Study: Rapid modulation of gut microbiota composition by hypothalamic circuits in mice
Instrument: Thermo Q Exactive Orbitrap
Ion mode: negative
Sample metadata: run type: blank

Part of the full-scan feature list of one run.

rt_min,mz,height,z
15.54,134.051,4.7e4,-
15.54,69.009,4.1e4,-
15.54,450.286,4.1e4,-
15.54,188.896,3.8e4,-
15.54,226.910,3.4e4,-
15.54,192.034,2.3e4,-
15.60,168.837,5.0e4,-
15.60,146.029,3.3e4,-
15.60,343.894,2.5e4,-
15.65,294.953,6.2e4,-
15.65,164.949,5.9e4,-
15.76,226.967,1.5e5,-
15.76,175.970,1.3e5,-
15.76,192.960,1.0e5,-
15.76,182.997,9.8e4,-
15.76,215.881,7.3e4,-
15.76,126.882,4.9e4,-
15.76,248.887,4.0e4,-
15.76,137.047,3.8e4,-
15.76,179.904,3.2e4,-
15.76,177.967,2.6e4,-
15.81,143.866,9.4e4,-
15.81,130.993,5.8e4,-
15.81,213.884,5.1e4,-
15.81,216.938,4.1e4,-
15.81,115.016,3.3e4,-
15.87,161.877,2.2e5,-
15.87,159.980,8.5e4,-
15.87,257.819,5.6e4,-
15.87,182.898,3.9e4,-
15.87,218.877,3.8e4,-
15.87,186.865,3.7e4,-
15.92,141.869,1.8e5,-
15.92,158.848,1.7e5,-
15.92,212.885,1.5e5,-
15.92,168.888,1.0e5,-
15.92,186.898,1.0e5,-
15.92,243.956,8.7e4,-
15.92,130.985,6.6e4,-
15.92,173.058,4.2e4,-
